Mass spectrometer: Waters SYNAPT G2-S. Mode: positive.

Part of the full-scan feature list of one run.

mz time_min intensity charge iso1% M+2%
160.074 10.84 3.6e2 - - -
157.081 10.84 2.1e2 - - -
299.164 10.84 1.2e2 - - -
165.091 10.90 3.0e2 - - -
175.093 10.90 2.7e2 - - -
200.862 10.90 2.5e2 - - -
301.160 10.90 1.4e2 - - -
221.116 10.96 3.2e2 - - -
153.090 10.96 2.2e2 - - -
191.092 10.96 1.9e2 - - -
141.984 10.96 1.9e2 - - -
153.101 10.96 9.0e1 - - -
215.125 11.03 3.2e2 - - -
258.900 11.03 2.9e2 - - -
257.136 11.03 2.4e2 - - -
137.095 11.03 1.7e2 - - -
114.093 11.03 1.2e2 - - -
430.915 11.09 3.0e2 - - -
441.296 11.09 2.8e2 - - -
122.097 11.09 2.5e2 - - -
210.157 11.09 2.5e2 - - -
187.128 11.09 2.2e2 - - -
240.231 11.14 2.9e2 - - -
115.965 11.14 2.4e2 - - -
237.185 11.14 1.9e2 - - -
101.071 11.14 1.7e2 - - -
109.064 11.14 1.6e2 - - -
283.280 11.14 1.5e2 - - -
750.779 11.14 1.5e2 - - -
261.107 11.14 1.4e2 - - -
311.256 11.14 1.1e2 - - -
200.092 11.19 3.1e2 - - -
174.128 11.19 2.6e2 - - -
420.887 11.19 1.6e2 - - -
145.097 11.19 1.5e2 - - -
247.117 11.19 1.3e2 - - -
768.754 11.19 7.9e1 - - -
187.096 11.24 2.6e2 - - -
123.076 11.24 2.5e2 - - -
268.263 11.24 1.3e2 - - -
105.033 11.29 1.5e2 - - -
132.062 11.29 1.4e2 - - -
117.102 11.37 3.4e2 - - -
550.625 11.37 1.8e2 - - -
216.922 11.42 2.5e2 - - -
108.055 11.42 2.4e2 - - -
213.110 11.42 2.2e2 - - -
138.092 11.42 2.2e2 - - -
123.080 11.42 2.2e2 - - -
514.876 11.42 1.8e2 - - -
111.081 11.42 1.8e2 - - -
178.097 11.42 1.3e2 - - -
146.980 11.45 2.3e2 - - -
233.075 11.45 1.9e2 - - -
706.128 11.45 1.9e2 - - -
248.868 11.45 1.4e2 - - -
238.129 11.45 1.3e2 - - -
307.150 11.52 2.3e2 - - -
158.097 11.52 1.9e2 - - -
297.238 11.52 1.3e2 - - -
181.108 11.54 3.1e2 - - -
179.063 11.54 3.1e2 - - -
162.069 11.54 2.6e2 - - -
215.122 11.54 2.1e2 - - -
132.044 11.54 1.9e2 - - -
201.074 11.54 1.9e2 - - -
125.107 11.54 1.8e2 - - -
332.332 11.54 1.5e2 - - -
202.108 11.54 1.5e2 - - -
139.076 11.54 1.3e2 - - -
245.077 11.57 2.4e2 - - -
123.092 11.57 2.0e2 - - -
245.101 11.57 1.9e2 - - -
147.091 11.57 1.7e2 - - -
504.843 11.57 1.6e2 - - -
177.091 11.57 1.3e2 - - -
247.166 11.57 9.6e1 - - -
148.087 11.65 3.7e2 - - -
317.117 11.65 3.0e2 - - -
446.882 11.65 2.8e2 - - -
633.108 11.65 2.2e2 - - -
114.075 11.65 2.0e2 - - -
758.218 11.65 1.9e2 - - -
337.105 11.65 1.8e2 - - -
153.089 11.65 1.7e2 - - -
150.100 11.65 1.6e2 - - -
141.088 11.71 3.6e2 - - -
137.071 11.71 3.0e2 - - -
238.223 11.71 2.1e2 - - -
203.107 11.71 2.1e2 - - -
430.911 11.77 3.7e2 - - -
130.087 11.77 3.0e2 - - -
138.086 11.77 2.1e2 - - -
135.075 11.77 1.8e2 - - -
105.045 11.77 1.8e2 - - -
123.065 11.77 1.7e2 - - -
514.874 11.77 1.6e2 - - -
598.835 11.77 1.6e2 - - -
178.085 11.77 1.4e2 - - -
147.080 11.82 2.3e2 - - -
368.870 11.82 2.0e2 - - -
365.138 11.82 2.0e2 - - -
181.071 11.82 1.9e2 - - -
100.511 11.82 1.7e2 - - -
375.211 11.82 1.6e2 - - -
257.135 11.82 1.6e2 - - -
282.224 11.82 1.6e2 - - -
234.894 11.82 1.2e2 - - -
156.011 11.82 1.2e2 - - -
139.086 11.85 3.5e2 - - -
530.849 11.85 2.3e2 - - -
141.067 11.85 1.4e2 - - -
161.096 11.85 1.4e2 - - -
140.070 11.85 1.0e2 - - -
219.138 11.90 3.0e2 - - -
162.066 11.90 2.2e2 - - -
182.058 11.90 2.1e2 - - -
136.022 11.90 2.1e2 - - -
100.957 11.90 2.0e2 - - -
121.028 11.90 1.3e2 - - -
159.079 11.90 1.2e2 - - -
150.103 11.90 1.0e2 - - -
111.091 11.92 2.5e2 - - -
343.293 11.92 1.8e2 - - -
640.818 11.92 1.7e2 - - -
220.144 11.92 1.5e2 - - -
384.844 11.92 1.1e2 - - -
133.051 12.00 1.6e2 - - -
361.143 12.00 1.5e2 - - -
165.112 12.00 1.2e2 - - -
235.170 12.04 3.0e2 - - -
171.099 12.04 2.8e2 - - -
127.087 12.04 2.5e2 - - -
357.144 12.04 1.8e2 - - -
163.074 12.04 1.7e2 - - -
109.040 12.04 1.5e2 - - -
150.066 12.07 3.2e2 - - -
230.247 12.07 3.1e2 - - -
147.067 12.07 2.1e2 - - -
420.882 12.07 1.7e2 - - -
149.956 12.07 1.4e2 - - -
187.125 12.12 3.6e2 - - -
271.152 12.12 2.0e2 - - -
248.872 12.12 1.8e2 - - -
177.113 12.17 3.3e2 - - -
115.960 12.17 2.4e2 - - -
352.101 12.17 2.2e2 - - -
136.113 12.17 1.8e2 - - -
706.499 12.17 1.7e2 - - -
144.082 12.17 1.6e2 - - -
268.264 12.17 1.5e2 - - -
478.835 12.17 1.3e2 - - -
240.232 12.23 3.0e2 - - -
429.239 12.23 2.0e2 - - -
141.091 12.30 2.5e2 - - -
373.120 12.30 2.0e2 - - -
452.831 12.30 1.9e2 - - -
718.834 12.30 1.2e2 - - -
175.133 12.33 1.7e2 - - -
101.071 12.33 1.4e2 - - -
142.017 12.33 1.4e2 - - -
355.153 12.33 1.1e2 - - -
378.896 12.39 3.5e2 - - -
231.146 12.39 2.4e2 - - -
582.859 12.39 1.9e2 - - -
457.268 12.39 1.5e2 - - -
146.072 12.39 1.4e2 - - -
245.114 12.46 2.4e2 - - -
137.058 12.46 1.8e2 - - -
337.101 12.46 1.4e2 - - -
225.042 12.46 1.2e2 - - -
177.054 12.46 1.2e2 - - -
137.107 12.46 1.1e2 - - -
138.066 12.52 2.9e2 - - -
245.099 12.52 1.9e2 - - -
734.808 12.52 1.6e2 - - -
158.096 12.55 2.3e2 - - -
221.117 12.55 2.1e2 - - -
550.625 12.55 2.0e2 - - -
327.074 12.55 1.7e2 - - -
273.184 12.55 1.7e2 - - -
163.075 12.55 1.6e2 - - -
118.087 12.55 1.4e2 - - -
227.125 12.55 1.3e2 - - -
162.092 12.55 1.1e2 - - -
118.040 12.58 3.5e2 - - -
189.051 12.58 2.7e2 - - -
106.005 12.58 1.8e2 - - -
235.132 12.58 1.6e2 - - -
103.077 12.58 1.5e2 - - -
139.087 12.64 3.5e2 - - -
375.215 12.64 2.5e2 - - -
199.085 12.64 1.8e2 - - -
176.107 12.69 1.6e2 - - -
220.145 12.69 1.6e2 - - -
261.110 12.69 1.5e2 - - -
141.086 12.75 2.7e2 - - -
219.136 12.75 2.2e2 - - -
165.093 12.75 2.1e2 - - -
365.135 12.75 2.0e2 - - -
